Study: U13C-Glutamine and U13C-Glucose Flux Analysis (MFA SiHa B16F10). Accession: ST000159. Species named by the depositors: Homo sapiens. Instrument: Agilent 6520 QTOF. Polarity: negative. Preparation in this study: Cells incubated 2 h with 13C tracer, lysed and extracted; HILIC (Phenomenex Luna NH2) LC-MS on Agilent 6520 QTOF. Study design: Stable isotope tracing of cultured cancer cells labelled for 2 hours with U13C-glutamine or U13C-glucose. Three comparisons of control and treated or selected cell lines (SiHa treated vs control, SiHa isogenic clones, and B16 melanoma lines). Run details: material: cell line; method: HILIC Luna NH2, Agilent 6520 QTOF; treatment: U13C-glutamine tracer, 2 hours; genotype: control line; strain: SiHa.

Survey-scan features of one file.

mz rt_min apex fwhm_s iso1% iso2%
275.106 14.30 1.5e3 29 - -
254.959 14.30 1.4e3 25 - -
202.052 14.32 9.4e2 36 - -
258.921 14.34 1.5e3 27 - -
283.264 14.34 1.5e3 90 - -
154.011 14.37 1.5e3 14 - -
195.047 14.37 1.4e3 8 - -
177.037 14.39 1.4e3 14 - -
249.031 14.39 1.1e3 11 - -
173.040 14.40 2.7e3 9 - -
263.007 14.40 1.2e3 8 - -
196.993 14.40 1.1e3 11 - -
232.062 14.40 1.1e3 22 - -
214.914 14.40 9.3e2 18 - -
176.045 14.42 2.7e3 76 - -
233.923 14.44 1.7e3 36 - -
174.059 14.45 1.6e3 107 - -
116.073 14.45 1.4e3 10 - -
196.996 14.45 1.2e3 23 - -
289.062 14.47 1.0e3 32 - -
294.897 14.47 1.0e3 17 - -
292.892 14.49 2.9e3 27 - -
204.914 14.49 1.3e3 28 - -
441.133 14.49 1.2e3 48 - -
253.022 14.50 1.6e3 37 - -
325.021 14.50 1.5e3 21 - -
155.947 14.52 2.6e3 70 - -
208.935 14.52 1.4e3 31 - -
215.035 14.52 9.5e2 46 - -
247.044 14.54 2.2e3 74 - -
233.047 14.54 2.0e3 33 - -
234.923 14.54 1.6e3 31 - -
310.900 14.54 1.5e3 22 - -
461.285 14.54 1.1e3 22 - -
336.896 14.55 1.3e3 20 - -
325.025 14.55 1.2e3 31 - -
235.112 14.55 1.0e3 14 - -
473.287 14.57 1.2e3 48 - -
449.288 14.60 1.5e3 32 - -
263.009 14.60 1.2e3 12 - -
288.915 14.60 1.1e3 6 - -
336.900 14.60 9.9e2 15 - -
195.050 14.62 2.8e3 29 - -
432.263 14.62 1.2e3 71 - -
249.032 14.64 1.1e3 21 - -
404.233 14.64 9.4e2 19 - -
177.038 14.65 1.1e3 8 - -
433.294 14.67 1.9e3 135 - -
416.268 14.69 1.4e3 112 - -
356.024 14.70 3.1e3 28 21 -
297.107 14.70 1.1e3 17 - -
118.953 14.72 1.6e3 27 - -
982.994 14.72 1.2e3 8 - -
297.103 14.72 1.1e3 17 - -
379.995 14.72 9.7e2 20 - -
154.063 14.72 9.6e2 24 - -
196.929 14.74 1.7e3 29 - -
178.974 14.74 1.1e3 11 - -
358.109 14.75 2.1e3 15 - -
449.108 14.75 1.8e3 19 - -
133.048 14.75 1.4e3 19 - -
425.147 14.75 1.1e3 12 - -
328.162 14.75 9.5e2 12 - -
644.177 14.77 2.8e3 14 - -
358.015 14.77 1.6e3 23 - -
256.896 14.77 1.4e3 23 - -
242.945 14.77 1.2e3 13 - -
328.164 14.77 9.7e2 24 - -
458.193 14.77 9.4e2 16 - -
561.070 14.80 1.5e3 21 - -
443.111 14.80 1.4e3 14 - -
245.064 14.80 1.2e3 6 - -
445.087 14.80 1.1e3 10 - -
548.192 14.82 2.8e3 14 18 -
306.068 14.82 2.5e3 12 - -
214.934 14.82 1.0e3 9 - -
169.045 14.84 1.8e3 28 - -
150.077 14.84 1.7e3 36 - -
461.291 14.84 1.0e3 33 - -
399.987 14.84 9.5e2 26 - -
274.903 14.84 9.4e2 9 - -
152.013 14.85 3.0e3 26 - -
304.114 14.85 1.1e3 11 - -
60.994 14.87 1.2e3 27 - -
274.899 14.87 1.1e3 15 - -
177.038 14.87 9.9e2 6 - -
94.981 14.87 9.6e2 42 - -
193.054 14.89 1.1e3 18 - -
390.133 14.90 1.2e3 25 - -
123.995 14.92 3.0e3 11 - -
314.025 14.94 1.0e3 17 - -
358.113 14.95 1.6e3 9 - -
256.899 14.95 1.2e3 14 - -
285.100 14.95 1.1e3 6 - -
272.874 14.97 1.1e3 30 - -
195.046 14.99 1.7e3 11 - -
274.893 14.99 9.3e2 7 - -
234.921 15.00 1.5e3 35 - -
361.189 15.02 9.5e2 8 - -
61.989 15.02 9.3e2 12 - -
289.116 15.04 1.8e3 18 - -
288.914 15.04 1.5e3 22 - -
280.036 15.04 1.2e3 7 - -
233.047 15.05 1.4e3 29 - -
325.022 15.05 1.3e3 14 - -
258.040 15.05 1.0e3 17 - -
475.300 15.07 1.1e3 54 - -
285.046 15.07 1.1e3 42 - -
211.077 15.07 9.4e2 32 - -
286.911 15.09 2.6e3 17 - -
233.925 15.09 1.9e3 20 - -
288.912 15.09 1.7e3 15 - -
253.020 15.09 1.5e3 11 - -
314.025 15.09 1.1e3 19 - -
208.934 15.10 2.5e3 25 - -
249.036 15.10 1.3e3 21 - -
447.274 15.12 1.5e3 81 - -
210.925 15.14 1.5e3 27 - -
390.252 15.14 9.8e2 18 - -
143.107 15.15 1.0e3 18 - -
195.042 15.17 1.3e3 6 - -
533.106 15.17 1.1e3 29 - -
192.069 15.17 1.0e3 7 - -
511.124 15.19 2.5e3 21 30 -
150.934 15.20 1.4e3 76 - -
122.979 15.22 1.8e3 6 - -
167.997 15.22 1.0e3 10 - -
247.049 15.22 9.5e2 7 - -
285.100 15.24 1.5e3 17 - -
527.096 15.24 9.5e2 25 - -
193.057 15.25 1.4e3 33 - -
489.141 15.25 1.3e3 24 - -
157.123 15.25 1.2e3 124 - -
387.999 15.27 1.2e3 18 - -
184.108 15.29 1.6e3 22 - -
198.086 15.29 1.6e3 22 - -
167.042 15.29 1.6e3 12 - -
331.066 15.29 9.2e2 8 - -
155.082 15.30 2.3e3 27 - -
99.056 15.30 1.0e3 22 - -
333.076 15.34 2.4e3 29 - -
653.114 15.34 1.9e3 19 - -
818.206 15.34 1.5e3 19 36 -
185.057 15.34 1.5e3 12 - -
283.264 15.34 1.4e3 62 - -
238.080 15.34 1.4e3 21 - -
570.086 15.34 1.2e3 7 37 -
674.099 15.34 1.1e3 14 - -
145.061 15.35 1.9e3 21 - -
277.107 15.35 1.7e3 32 - -
289.065 15.35 1.5e3 26 - -
192.071 15.35 1.4e3 35 - -
444.021 15.35 1.2e3 20 - -
210.088 15.37 2.8e3 23 - -
640.156 15.37 2.3e3 20 - -
410.050 15.37 2.2e3 22 - -
197.056 15.37 2.2e3 25 - -
488.027 15.37 2.0e3 21 47 -
153.066 15.37 1.9e3 20 - -
679.105 15.37 1.6e3 21 - -
141.066 15.37 1.6e3 20 - -
570.091 15.37 1.4e3 23 - -
613.162 15.37 1.4e3 14 - -
797.231 15.37 1.2e3 20 - -
346.031 15.39 2.8e3 31 21 -
179.046 15.39 2.1e3 20 - -
695.080 15.39 1.5e3 26 - -
216.097 15.39 1.0e3 22 - -
127.052 15.40 1.5e3 18 - -
181.063 15.40 1.3e3 23 - -
351.043 15.40 1.3e3 29 - -
171.077 15.42 9.3e2 17 - -
345.036 15.44 3.0e3 31 - -
199.073 15.44 1.1e3 14 - -
381.987 15.45 1.2e3 37 - -
143.106 15.45 1.1e3 21 - -
529.046 15.45 9.2e2 28 - -
966.000 15.47 1.8e3 79 - -
705.991 15.47 1.4e3 87 - -
675.095 15.47 1.0e3 25 - -
154.027 15.49 2.3e3 20 - -
387.995 15.49 1.3e3 27 - -
274.089 15.50 2.4e3 18 - -
193.054 15.50 1.3e3 10 - -
195.038 15.50 1.2e3 17 - -
372.022 15.52 1.0e3 34 - -
390.249 15.52 9.3e2 26 - -
682.114 15.55 1.1e3 15 - -
605.991 15.57 1.5e3 21 - -
432.260 15.57 9.5e2 18 - -
130.087 15.59 1.1e3 30 - -
375.030 15.60 2.8e3 21 32 -
255.232 15.60 2.0e3 35 - -
271.096 15.60 1.4e3 20 - -
195.042 15.60 1.2e3 14 - -
229.087 15.60 9.7e2 15 - -
604.990 15.62 2.5e3 16 - -
210.920 15.62 1.6e3 6 - -
391.007 15.62 1.3e3 11 - -
260.092 15.64 1.8e3 12 - -
122.972 15.64 1.5e3 27 - -
391.003 15.65 1.7e3 17 - -
293.889 15.65 1.1e3 13 - -
475.303 15.65 1.0e3 26 - -
210.924 15.67 2.1e3 6 - -
182.059 15.67 1.4e3 20 - -
336.898 15.69 2.8e3 52 32 -
155.947 15.69 2.7e3 33 - -
258.921 15.69 2.5e3 61 - -
259.124 15.69 1.8e3 17 - -
116.072 15.69 1.0e3 72 - -
208.934 15.70 2.8e3 25 - -
264.146 15.70 1.3e3 19 - -
318.142 15.70 1.1e3 12 - -
364.889 15.70 9.5e2 18 - -
293.114 15.70 9.4e2 14 - -
253.021 15.72 1.1e3 26 - -
247.044 15.74 1.3e3 20 - -
461.286 15.74 1.0e3 31 - -
227.201 15.74 1.0e3 97 - -
208.073 15.75 1.4e3 43 - -
204.914 15.75 1.2e3 16 - -
253.073 15.75 1.1e3 17 - -
325.027 15.75 9.7e2 20 - -
352.858 15.75 9.5e2 38 - -
286.911 15.77 3.2e3 23 - -
239.060 15.77 2.4e3 16 - -
310.901 15.77 2.2e3 22 27 -
288.910 15.77 1.9e3 16 - -
275.104 15.77 1.9e3 44 - -
285.101 15.77 1.4e3 41 - -
217.092 15.77 1.1e3 12 - -
188.939 15.77 1.0e3 13 - -
194.937 15.79 2.9e3 24 - -
233.924 15.79 2.1e3 24 - -
234.921 15.79 1.7e3 24 - -
370.865 15.79 1.1e3 14 - -
208.076 15.80 1.3e3 7 - -
214.915 15.80 1.1e3 20 - -
473.288 15.80 1.0e3 61 - -
114.926 15.80 9.5e2 24 - -
234.924 15.82 1.7e3 11 - -
176.929 15.84 1.1e3 31 - -
94.981 15.85 1.0e3 21 - -
404.238 15.85 1.0e3 25 - -
137.937 15.85 1.0e3 13 - -
289.065 15.85 9.9e2 6 - -
138.941 15.87 2.3e3 23 - -
187.096 15.87 1.6e3 9 - -
134.972 15.87 1.4e3 34 - -
271.100 15.87 1.4e3 24 - -
218.071 15.87 1.2e3 12 - -
261.073 15.87 1.1e3 11 - -
304.065 15.87 9.7e2 9 - -
156.948 15.89 2.3e3 28 - -
177.045 15.89 1.7e3 11 - -
193.063 15.89 1.6e3 11 - -
405.158 15.89 1.5e3 28 - -
173.080 15.89 1.4e3 25 - -
150.937 15.89 1.3e3 22 - -
346.029 15.89 1.1e3 9 - -
78.960 15.90 1.5e3 5 - -
463.285 15.90 9.5e2 9 - -
261.126 15.90 9.4e2 15 - -
114.020 15.92 2.4e3 6 - -
210.920 15.92 2.4e3 24 - -
449.288 15.92 1.5e3 79 - -
270.882 15.92 1.2e3 20 - -
211.077 15.92 1.1e3 18 - -
132.937 15.94 2.5e3 27 - -
88.043 15.94 1.9e3 11 - -
192.069 15.94 1.2e3 15 - -
163.053 15.94 9.3e2 11 - -
147.034 15.95 1.5e3 9 - -
361.192 15.95 9.3e2 10 - -
174.960 15.97 2.9e3 4 - -
114.025 15.97 1.6e3 7 - -
134.978 15.97 1.2e3 28 - -
168.048 15.97 1.1e3 27 - -
255.238 15.99 1.4e3 8 - -
128.040 15.99 1.2e3 7 - -
193.066 15.99 1.1e3 5 - -
194.944 16.00 2.7e3 8 - -
78.964 16.00 2.0e3 9 - -
192.907 16.00 1.5e3 11 - -
192.023 16.00 1.3e3 17 - -
145.102 16.00 9.8e2 8 - -
96.976 16.02 1.7e3 17 - -
517.114 16.02 1.2e3 17 - -
157.127 16.02 1.2e3 8 - -
120.984 16.02 1.2e3 11 - -
421.070 16.02 1.0e3 12 - -
233.057 16.04 1.1e3 19 - -
475.310 16.04 9.7e2 32 - -
141.020 16.05 1.5e3 7 - -
198.961 16.05 1.0e3 14 - -
147.037 16.05 9.3e2 11 - -
353.061 16.07 1.7e3 7 - -
405.163 16.07 1.2e3 17 - -
192.073 16.07 1.2e3 11 - -
143.114 16.07 9.5e2 14 - -
120.043 16.09 1.0e3 22 - -
194.947 16.10 2.6e3 16 - -
141.023 16.12 2.0e3 23 - -
176.990 16.12 1.5e3 22 - -
185.090 16.12 1.2e3 13 - -
73.032 16.12 1.1e3 14 - -
156.991 16.12 9.7e2 10 - -
261.134 16.12 9.7e2 15 - -
258.927 16.14 2.1e3 13 - -
614.147 16.14 1.6e3 21 30 -
238.002 16.14 1.2e3 7 - -
198.966 16.14 1.1e3 9 - -
122.977 16.14 9.9e2 24 - -
74.032 16.15 2.7e3 19 - -
138.949 16.15 1.6e3 20 - -
159.019 16.15 1.1e3 9 - -
839.093 16.15 1.0e3 14 - -
130.091 16.17 1.4e3 25 - -
607.388 16.17 1.1e3 8 - -
152.937 16.17 1.1e3 29 - -
275.030 16.19 1.6e3 10 - -
116.079 16.19 1.0e3 20 - -
193.061 16.19 9.8e2 7 - -
118.022 16.20 2.7e3 21 - -
116.969 16.22 3.1e3 21 - -
282.041 16.22 2.8e3 4 - -
710.049 16.22 1.5e3 16 - -
667.018 16.22 1.4e3 20 - -
150.947 16.22 1.2e3 9 - -
536.075 16.22 1.1e3 12 - -
495.054 16.22 9.9e2 19 - -
173.966 16.24 3.1e3 12 - -
155.955 16.24 1.8e3 16 - -
317.987 16.24 1.5e3 9 - -
283.274 16.24 1.1e3 13 - -
151.069 16.24 9.6e2 22 - -
681.989 16.25 2.3e3 23 - -
687.998 16.25 1.3e3 21 - -
668.017 16.25 1.2e3 19 58 -
313.983 16.25 1.1e3 6 - -
310.910 16.25 1.0e3 13 - -
237.997 16.27 1.6e3 19 - -
384.989 16.27 1.5e3 15 - -
315.977 16.27 1.1e3 17 - -
318.984 16.29 2.8e3 24 - -
174.962 16.29 2.8e3 7 - -
636.049 16.29 1.6e3 21 45 -
703.972 16.29 9.5e2 22 - -
111.027 16.30 1.6e3 16 - -
432.271 16.30 1.3e3 32 - -
146.051 16.30 1.2e3 8 - -
684.044 16.30 1.1e3 20 - -
607.546 16.30 1.1e3 10 - -
235.999 16.32 2.4e3 15 - -
192.911 16.32 1.6e3 21 - -
313.976 16.32 1.3e3 18 - -
316.979 16.32 1.1e3 8 - -
607.379 16.32 1.1e3 18 47 -
300.056 16.32 1.0e3 18 - -
784.151 16.34 2.4e3 19 - -
311.096 16.34 1.5e3 14 - -
522.045 16.35 2.8e3 19 - -
132.943 16.35 2.5e3 21 - -
194.943 16.35 2.2e3 7 - -
239.000 16.35 2.1e3 10 - -
156.954 16.35 1.9e3 14 - -
138.989 16.35 1.7e3 12 - -
198.963 16.35 1.6e3 7 - -
323.035 16.35 1.3e3 9 - -
240.007 16.37 2.4e3 19 - -
304.063 16.37 1.3e3 17 - -
241.151 16.37 1.2e3 10 - -
193.061 16.37 1.2e3 7 - -
243.034 16.37 1.1e3 8 - -
151.065 16.37 1.0e3 14 - -
263.015 16.39 2.5e3 11 - -
255.240 16.39 1.6e3 25 - -
615.535 16.39 1.0e3 12 - -
468.137 16.39 9.9e2 17 - -
624.988 16.40 2.1e3 21 25 -
261.043 16.40 2.0e3 15 - -
231.033 16.40 1.6e3 9 - -
243.029 16.40 1.5e3 19 - -
535.040 16.40 1.3e3 22 - -
316.974 16.40 1.3e3 20 - -
710.050 16.40 1.1e3 7 - -
300.048 16.40 9.9e2 11 - -
640.960 16.40 9.5e2 23 - -
568.060 16.42 3.0e3 20 23 -
273.040 16.42 2.4e3 19 - -
235.994 16.42 1.9e3 8 - -
305.050 16.42 1.8e3 25 - -
664.119 16.42 1.5e3 21 - -
229.015 16.42 1.4e3 10 - -
468.132 16.42 1.3e3 22 - -
257.932 16.42 1.1e3 13 - -
128.038 16.42 9.4e2 12 - -
447.066 16.44 2.1e3 21 - -
463.040 16.44 1.7e3 23 - -
